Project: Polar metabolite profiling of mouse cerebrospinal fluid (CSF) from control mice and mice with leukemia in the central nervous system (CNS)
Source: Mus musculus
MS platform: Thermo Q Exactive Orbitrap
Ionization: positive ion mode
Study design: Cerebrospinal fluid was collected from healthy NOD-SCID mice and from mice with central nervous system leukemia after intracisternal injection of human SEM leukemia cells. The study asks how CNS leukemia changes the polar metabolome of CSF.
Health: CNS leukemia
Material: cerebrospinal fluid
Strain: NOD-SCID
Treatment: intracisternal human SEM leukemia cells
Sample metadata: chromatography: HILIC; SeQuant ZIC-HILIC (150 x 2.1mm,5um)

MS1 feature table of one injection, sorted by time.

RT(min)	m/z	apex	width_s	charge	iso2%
7.04	504.052	2.7e5	25	-	-
7.04	193.061	2.2e5	8	-	-
7.04	307.149	1.8e5	11	-	-
7.06	208.092	5.2e5	14	-	-
7.09	230.113	1.8e6	22	-	-
7.09	251.102	9.0e5	30	-	-
7.09	232.129	8.3e5	14	-	-
7.09	206.077	7.7e5	29	-	-
7.09	165.102	4.6e5	10	-	-
7.09	158.092	3.9e5	38	-	-
7.09	145.170	3.7e5	43	-	-
7.09	222.055	2.3e5	27	-	-
7.09	414.102	1.8e5	8	-	-
7.12	310.112	1.4e6	38	-	-
7.12	380.090	1.3e6	43	-	-
7.12	253.118	7.6e5	21	-	-
7.12	413.140	7.4e5	11	-	-
7.12	176.128	7.0e5	24	-	-
7.12	120.060	7.0e5	6	-	-
7.12	203.066	5.7e5	18	-	-
7.12	168.069	5.7e5	30	-	-
7.12	167.048	5.2e5	29	-	-
7.12	302.134	4.7e5	129	-	-
7.12	349.140	4.5e5	11	-	-
7.12	109.076	3.8e5	92	-	-
7.12	254.113	3.8e5	68	-	-
7.12	117.138	3.7e5	27	-	-
7.12	332.144	3.7e5	37	-	-
7.12	224.039	3.7e5	11	-	-
7.12	326.070	3.3e5	18	-	-
7.12	112.087	3.3e5	51	-	-
7.12	143.118	2.9e5	18	-	-
7.12	210.123	2.6e5	16	-	-
7.12	336.128	2.6e5	70	-	-
7.12	248.123	2.5e5	14	-	-
7.12	323.144	2.5e5	32	-	-
7.12	234.116	2.4e5	11	-	-
7.12	168.076	2.4e5	11	-	-
7.12	309.128	2.2e5	13	-	-
7.12	96.044	1.8e5	14	-	-
7.14	214.118	4.9e5	60	-	-
7.14	177.087	3.6e5	11	-	-
7.14	151.079	3.1e5	22	-	-
7.14	220.117	3.0e5	21	-	-
7.17	180.113	2.4e6	35	1	-
7.17	288.107	1.5e6	22	-	-
7.17	181.028	1.2e6	40	-	-
7.17	244.128	7.7e5	71	-	-
7.17	265.129	6.0e5	16	-	-
7.17	410.104	4.3e5	6	-	-
7.17	303.145	3.3e5	8	-	-
7.17	279.118	2.9e5	76	-	-
7.17	238.092	2.8e5	40	-	-
7.17	215.139	2.6e5	22	-	-
7.20	393.168	1.0e6	8	-	-
7.20	299.123	6.2e5	25	-	-
7.20	504.070	4.2e5	6	-	-
7.20	267.058	3.3e5	14	-	-
7.22	198.076	2.4e6	13	-	-
7.22	129.066	1.7e6	10	-	-
7.22	180.065	1.6e6	8	-	-
7.22	362.144	1.5e6	13	-	-
7.22	205.118	1.5e6	11	-	-
7.22	234.144	1.4e6	8	-	-
7.22	414.005	1.2e6	11	-	-
7.22	287.123	1.2e6	103	-	-
7.22	257.113	1.1e6	25	-	-
7.22	436.144	1.1e6	10	-	-
7.22	308.144	1.1e6	6	-	-
7.22	310.163	1.0e6	6	-	-
7.22	211.071	1.0e6	32	-	-
7.22	226.080	9.8e5	13	-	-
7.22	268.128	9.7e5	52	-	-
7.22	304.150	9.4e5	19	-	-
7.22	207.057	8.9e5	13	-	-
7.22	242.113	7.8e5	16	-	-
7.22	324.137	7.5e5	10	-	-
7.22	340.113	6.9e5	16	-	-
7.22	297.107	6.2e5	37	-	-
7.22	272.123	5.6e5	43	-	-
7.22	272.087	5.0e5	13	-	-
7.22	322.102	5.0e5	21	-	-
7.22	284.123	4.8e5	43	-	-
7.22	312.119	4.8e5	17	-	-
7.22	300.118	4.8e5	13	-	-
7.22	240.050	4.7e5	16	-	-
7.22	258.108	4.4e5	11	-	-
7.22	250.118	4.1e5	17	-	-
7.22	314.134	4.0e5	24	-	-
7.22	327.118	3.8e5	103	-	-
7.22	120.101	3.0e5	16	-	-
7.25	77.091	2.5e6	16	-	-
7.25	290.086	2.3e6	11	-	-
7.25	331.113	2.3e6	11	-	-
7.25	192.050	2.3e6	8	-	-
7.25	590.052	2.3e6	8	1	-
7.25	215.102	2.2e6	33	-	-
7.25	335.108	2.2e6	8	-	-
7.25	266.086	2.2e6	13	-	-
7.25	195.076	2.1e6	11	-	-
